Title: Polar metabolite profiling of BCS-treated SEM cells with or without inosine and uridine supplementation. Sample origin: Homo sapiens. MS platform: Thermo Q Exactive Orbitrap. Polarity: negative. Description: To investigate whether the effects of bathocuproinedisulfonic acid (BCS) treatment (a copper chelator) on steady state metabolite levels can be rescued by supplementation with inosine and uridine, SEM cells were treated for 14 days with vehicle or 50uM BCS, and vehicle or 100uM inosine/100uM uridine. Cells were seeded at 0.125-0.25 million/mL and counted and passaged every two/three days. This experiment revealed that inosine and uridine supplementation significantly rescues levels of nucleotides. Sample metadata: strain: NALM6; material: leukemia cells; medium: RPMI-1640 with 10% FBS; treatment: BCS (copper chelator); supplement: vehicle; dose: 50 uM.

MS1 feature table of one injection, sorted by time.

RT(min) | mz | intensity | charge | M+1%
10.11 | 228.997 | 1.3e6 | - | -
10.11 | 426.031 | 9.7e5 | - | -
10.11 | 534.970 | 8.4e5 | 1 | 25
10.11 | 105.758 | 4.8e5 | - | -
10.11 | 261.025 | 4.0e5 | - | -
10.11 | 452.992 | 3.1e5 | - | -
10.11 | 648.009 | 2.7e5 | - | -
10.11 | 198.005 | 1.6e5 | - | -
10.11 | 439.022 | 1.4e5 | - | -
10.11 | 417.042 | 1.4e5 | - | -
10.13 | 200.998 | 4.5e5 | - | -
10.13 | 290.007 | 2.5e5 | - | -
10.15 | 565.048 | 9.9e5 | - | -
10.15 | 423.254 | 4.5e5 | - | -
10.15 | 195.052 | 3.8e5 | - | -
10.15 | 311.062 | 3.5e5 | - | -
10.15 | 422.783 | 3.0e5 | - | -
10.15 | 207.094 | 2.6e5 | - | -
10.15 | 453.994 | 1.7e5 | - | -
10.15 | 350.976 | 1.7e5 | - | -
10.17 | 135.040 | 5.8e5 | - | -
10.17 | 207.007 | 5.6e5 | - | -
10.17 | 71.014 | 5.0e5 | - | -
10.17 | 438.022 | 5.0e5 | - | -
10.17 | 184.980 | 1.8e5 | - | -
10.19 | 438.982 | 1.3e6 | 1 | 21
10.19 | 647.006 | 8.5e5 | - | -
10.19 | 457.996 | 7.3e5 | - | -
10.19 | 367.486 | 5.7e5 | - | -
10.19 | 319.044 | 4.3e5 | - | -
10.19 | 86.001 | 1.7e5 | - | -
10.19 | 143.109 | 1.7e5 | - | -
10.21 | 134.989 | 1.3e6 | - | -
10.21 | 279.052 | 1.2e6 | - | -
10.21 | 307.048 | 1.1e6 | - | -
10.21 | 87.009 | 1.0e6 | - | -
10.21 | 416.040 | 4.6e5 | - | -
10.21 | 135.015 | 4.4e5 | - | -
10.21 | 423.069 | 3.0e5 | - | -
10.21 | 244.970 | 1.7e5 | - | -
10.21 | 713.505 | 1.7e5 | - | -
10.21 | 172.987 | 1.7e5 | - | -
10.21 | 289.011 | 8.5e4 | - | -
10.23 | 175.037 | 8.6e5 | - | -
10.23 | 422.984 | 4.9e5 | - | -
10.23 | 289.115 | 3.8e5 | - | -
10.23 | 421.996 | 3.3e5 | - | -
10.23 | 427.028 | 1.6e5 | - | -
10.23 | 190.037 | 1.5e5 | - | -
10.23 | 104.036 | 1.3e5 | - | -
10.23 | 833.963 | 1.0e5 | - | -
10.25 | 422.993 | 1.5e6 | - | -
10.25 | 422.999 | 1.2e6 | - | -
10.25 | 423.060 | 6.1e5 | - | -
10.25 | 168.985 | 5.8e5 | - | -
10.25 | 423.248 | 3.8e5 | - | -
10.25 | 422.966 | 3.1e5 | - | -
10.25 | 483.043 | 3.0e5 | - | -
10.25 | 101.005 | 2.5e5 | - | -
10.25 | 206.935 | 2.3e5 | - | -
10.25 | 437.005 | 1.9e5 | - | -
10.25 | 101.003 | 1.6e5 | - | -
10.25 | 99.007 | 1.3e5 | - | -
10.27 | 155.000 | 7.0e5 | - | -
10.27 | 135.041 | 6.2e5 | - | -
10.27 | 134.049 | 4.6e5 | - | -
10.27 | 392.903 | 3.3e5 | - | -
10.27 | 362.051 | 3.3e5 | - | -
10.27 | 278.056 | 2.9e5 | - | -
10.27 | 527.066 | 1.5e5 | - | -
10.29 | 426.021 | 9.5e5 | - | -
10.29 | 264.474 | 5.3e5 | - | -
10.29 | 228.984 | 2.4e5 | - | -
10.31 | 308.979 | 3.7e5 | - | -
10.31 | 135.048 | 3.1e5 | - | -
10.31 | 396.971 | 2.1e5 | - | -
10.31 | 402.995 | 1.7e5 | - | -
10.31 | 399.042 | 1.4e5 | - | -
10.33 | 243.015 | 1.6e5 | - | -
10.33 | 197.003 | 1.5e5 | - | -
10.33 | 263.058 | 1.3e5 | - | -
10.35 | 117.021 | 1.6e6 | - | -
10.35 | 380.064 | 1.6e6 | 1 | 15
10.35 | 424.055 | 3.4e5 | - | -
10.35 | 189.022 | 2.2e5 | - | -
10.35 | 242.013 | 1.7e5 | - | -
10.35 | 185.010 | 1.6e5 | - | -
10.35 | 164.029 | 1.4e5 | - | -
10.35 | 198.986 | 1.3e5 | - | -
10.35 | 157.088 | 1.3e5 | - | -
10.35 | 280.056 | 1.2e5 | - | -
10.35 | 261.062 | 1.2e5 | - | -
10.35 | 417.041 | 1.1e5 | - | -
10.36 | 362.041 | 1.5e6 | - | -
10.36 | 309.046 | 1.2e6 | 1 | 12
10.36 | 72.993 | 5.3e5 | - | -
10.36 | 587.979 | 1.3e5 | - | -
10.36 | 308.051 | 1.1e5 | - | -
10.38 | 87.009 | 9.5e5 | - | -
10.38 | 267.036 | 3.2e5 | - | -
10.38 | 88.040 | 3.1e5 | - | -
10.38 | 545.968 | 2.9e5 | - | -
10.38 | 241.012 | 2.0e5 | - | -
10.38 | 135.015 | 1.7e5 | - | -
10.38 | 197.019 | 1.3e5 | - | -
10.38 | 453.994 | 9.1e4 | - | -
10.40 | 158.011 | 2.5e5 | - | -
10.40 | 157.027 | 2.1e5 | - | -
10.40 | 238.979 | 1.7e5 | - | -
10.40 | 129.040 | 1.4e5 | - | -
10.40 | 405.040 | 1.4e5 | - | -
10.40 | 247.046 | 1.3e5 | - | -
10.42 | 259.022 | 7.3e5 | - | -
10.42 | 114.021 | 3.0e5 | - | -
10.42 | 381.037 | 2.6e5 | - | -
10.42 | 112.005 | 1.7e5 | - | -
10.42 | 757.968 | 1.6e5 | - | -
10.42 | 139.024 | 1.1e5 | - | -
10.42 | 168.014 | 9.4e4 | - | -
10.44 | 96.970 | 1.4e6 | - | -
10.44 | 461.057 | 1.4e5 | - | -
10.44 | 368.008 | 1.2e5 | - | -
10.44 | 135.045 | 1.1e5 | - | -
10.44 | 351.056 | 1.0e5 | - | -
10.44 | 312.172 | 9.8e4 | - | -
10.44 | 564.969 | 9.7e4 | - | -
10.44 | 346.947 | 9.2e4 | - | -
10.44 | 509.060 | 7.1e4 | - | -
10.46 | 364.041 | 8.4e5 | - | -
10.46 | 188.983 | 2.3e5 | - | -
10.46 | 360.105 | 2.0e5 | - | -
10.46 | 467.046 | 1.9e5 | - | -
10.46 | 422.782 | 1.8e5 | - | -
10.46 | 130.016 | 1.2e5 | - | -
10.46 | 290.007 | 1.0e5 | - | -
10.46 | 407.083 | 9.2e4 | - | -
10.46 | 187.026 | 8.6e4 | - | -
10.46 | 533.205 | 8.0e4 | - | -
10.48 | 134.990 | 5.7e5 | - | -
10.48 | 372.003 | 3.3e5 | - | -
10.48 | 135.075 | 2.2e5 | - | -
10.48 | 281.051 | 1.7e5 | - | -
10.48 | 297.153 | 1.6e5 | - | -
10.48 | 131.036 | 1.6e5 | - | -
10.48 | 81.046 | 1.4e5 | - | -
10.48 | 465.089 | 1.3e5 | - | -
10.48 | 363.068 | 1.3e5 | - | -
10.48 | 291.036 | 1.0e5 | - | -
10.48 | 317.015 | 1.0e5 | - | -
10.48 | 349.055 | 9.4e4 | - | -
10.48 | 259.977 | 8.8e4 | - | -
10.48 | 273.025 | 8.0e4 | - | -
10.48 | 321.001 | 7.9e4 | - | -
10.48 | 100.012 | 7.0e4 | - | -
10.50 | 71.014 | 3.5e5 | - | -
10.50 | 602.987 | 3.4e5 | 1 | 24
10.50 | 379.088 | 2.3e5 | - | -
10.50 | 263.041 | 2.1e5 | - | -
10.50 | 205.160 | 1.5e5 | - | -
10.50 | 85.004 | 1.1e5 | - | -
10.50 | 94.030 | 6.8e4 | - | -
10.50 | 208.987 | 4.9e4 | - | -
10.52 | 580.026 | 1.2e5 | - | -
10.52 | 241.060 | 1.1e5 | - | -
10.52 | 221.031 | 8.9e4 | - | -
10.52 | 129.057 | 7.4e4 | - | -
10.54 | 75.009 | 1.6e6 | - | -
10.54 | 341.073 | 1.1e6 | 1 | 11
10.54 | 275.041 | 2.6e5 | - | -
10.54 | 521.059 | 1.7e5 | - | -
10.54 | 276.987 | 1.1e5 | - | -
10.54 | 143.073 | 1.0e5 | - | -
10.54 | 171.140 | 9.5e4 | - | -
10.54 | 136.005 | 8.6e4 | - | -
10.54 | 336.327 | 8.4e4 | - | -
10.56 | 698.073 | 1.6e5 | - | -
10.56 | 557.081 | 1.6e5 | - | -
10.56 | 539.069 | 1.6e5 | - | -
10.56 | 357.970 | 1.4e5 | - | -
10.56 | 456.102 | 9.4e4 | - | -
10.56 | 335.062 | 8.4e4 | - | -
10.58 | 676.091 | 4.9e5 | 1 | 27
10.58 | 178.993 | 1.8e5 | - | -
10.58 | 248.973 | 1.2e5 | - | -
10.58 | 115.041 | 1.1e5 | - | -
10.58 | 299.041 | 1.1e5 | - | -
10.60 | 154.976 | 1.5e5 | - | -
10.60 | 135.015 | 1.5e5 | - | -
10.60 | 291.008 | 8.9e4 | - | -
10.60 | 275.088 | 8.3e4 | - | -
10.60 | 307.034 | 6.8e4 | - | -
10.60 | 135.050 | 6.0e4 | - | -
10.60 | 125.037 | 4.5e4 | - | -
10.60 | 171.031 | 4.2e4 | - | -
10.62 | 168.031 | 8.4e4 | - | -
10.62 | 262.025 | 8.2e4 | - | -
10.62 | 164.036 | 8.1e4 | - | -
10.62 | 388.966 | 5.4e4 | - | -
10.64 | 334.010 | 1.5e6 | - | -
10.64 | 184.987 | 4.2e5 | - | -
